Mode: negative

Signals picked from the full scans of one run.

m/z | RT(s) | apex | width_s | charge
401.804 | 467 | 6.1e0 | 9 | -
176.852 | 468 | 1.5e1 | 19 | -
243.857 | 468 | 6.4e0 | 11 | -
104.932 | 468 | 4.1e0 | 10 | -
144.897 | 469 | 2.1e1 | 8 | -
174.864 | 469 | 1.6e1 | 11 | -
497.753 | 470 | 5.1e0 | 4 | -
175.870 | 470 | 5.1e0 | 9 | -
200.891 | 471 | 1.9e1 | 7 | -
246.938 | 471 | 1.3e1 | 5 | -
262.817 | 471 | 1.3e1 | 6 | -
118.930 | 471 | 6.8e0 | 9 | -
143.899 | 472 | 1.7e1 | 10 | -
319.765 | 472 | 5.4e0 | 12 | -
142.896 | 473 | 1.8e1 | 7 | -
184.900 | 473 | 9.1e0 | 4 | -
190.928 | 473 | 6.6e0 | 9 | -
144.892 | 474 | 2.6e1 | 5 | -
246.855 | 474 | 1.3e1 | 11 | -
146.896 | 481 | 2.4e1 | 15 | -
144.897 | 481 | 1.9e1 | 7 | -
163.893 | 481 | 8.1e0 | 7 | -
485.226 | 481 | 8.1e0 | 6 | -
220.829 | 481 | 6.1e0 | 15 | -
221.862 | 481 | 3.0e0 | 9 | -
100.934 | 484 | 1.8e1 | 13 | -
174.865 | 484 | 1.8e1 | 6 | -
214.838 | 484 | 5.1e0 | 8 | -
140.897 | 486 | 1.6e1 | 5 | -
439.232 | 487 | 8.1e0 | 13 | -
112.987 | 487 | 5.1e0 | 14 | -
147.889 | 487 | 5.1e0 | 7 | -
344.861 | 489 | 5.1e0 | 11 | -
140.901 | 491 | 1.5e1 | 17 | -
146.936 | 491 | 1.1e1 | 27 | -
691.348 | 492 | 2.1e1 | 6 | -
485.251 | 492 | 1.7e1 | 6 | -
137.008 | 492 | 1.6e1 | 6 | -
248.936 | 492 | 1.5e1 | 11 | -
103.918 | 492 | 8.1e0 | 14 | -
166.892 | 493 | 8.1e0 | 9 | -
134.899 | 493 | 5.1e0 | 8 | -
260.820 | 494 | 1.0e1 | 11 | -
306.794 | 494 | 9.1e0 | 8 | -
487.254 | 494 | 7.7e0 | 9 | -
174.866 | 495 | 1.4e1 | 22 | -
298.783 | 495 | 7.1e0 | 11 | -
414.761 | 495 | 3.0e0 | 11 | -
143.897 | 496 | 1.7e1 | 13 | -
146.932 | 497 | 1.5e1 | 6 | -
118.927 | 497 | 1.2e1 | 11 | -
202.889 | 497 | 1.0e1 | 11 | -
137.012 | 497 | 7.1e0 | 5 | -
184.890 | 497 | 7.1e0 | 5 | -
264.810 | 497 | 4.5e0 | 9 | -
218.830 | 498 | 7.1e0 | 6 | -
302.776 | 499 | 1.0e1 | 7 | -
242.866 | 499 | 6.7e0 | 16 | -
971.431 | 500 | 2.4e1 | 6 | -
118.932 | 501 | 8.1e0 | 10 | -
134.893 | 501 | 7.1e0 | 7 | -
333.771 | 501 | 5.1e0 | 6 | -
174.862 | 502 | 1.7e1 | 7 | -
114.935 | 502 | 8.1e0 | 11 | -
200.895 | 503 | 2.2e1 | 21 | -
142.893 | 504 | 1.2e1 | 9 | -
144.896 | 505 | 2.1e1 | 16 | -
117.930 | 505 | 1.4e1 | 13 | -
112.987 | 505 | 7.2e0 | 7 | -
104.929 | 505 | 5.1e0 | 12 | -
322.753 | 506 | 5.1e0 | 5 | -
145.899 | 507 | 1.7e1 | 14 | -
190.927 | 507 | 6.3e0 | 11 | -
102.953 | 508 | 1.1e1 | 14 | -
200.891 | 509 | 2.1e1 | 7 | -
319.757 | 509 | 6.1e0 | 11 | -
258.821 | 510 | 5.8e0 | 8 | -
250.869 | 510 | 4.1e0 | 8 | -
248.937 | 511 | 1.1e1 | 9 | -
1028.352 | 511 | 1.1e1 | 6 | -
322.206 | 511 | 9.1e0 | 9 | -
103.923 | 511 | 6.1e0 | 9 | -
117.926 | 512 | 1.1e1 | 11 | -
216.829 | 512 | 5.1e0 | 7 | -
1133.470 | 514 | 7.1e0 | 7 | -
145.896 | 515 | 1.4e1 | 11 | -
250.937 | 515 | 1.3e1 | 11 | -
117.930 | 516 | 1.6e1 | 10 | -
304.779 | 516 | 1.2e1 | 8 | -
112.988 | 516 | 4.1e0 | 11 | -
143.898 | 517 | 1.6e1 | 17 | -
102.968 | 517 | 6.0e0 | 8 | -
148.902 | 518 | 1.5e1 | 8 | -
137.009 | 518 | 1.4e1 | 5 | -
262.808 | 518 | 7.4e0 | 9 | -
243.808 | 520 | 6.1e0 | 9 | -
140.899 | 521 | 1.4e1 | 10 | -
1017.441 | 522 | 2.0e1 | 17 | -
100.935 | 522 | 1.6e1 | 16 | -
142.898 | 523 | 1.4e1 | 6 | -
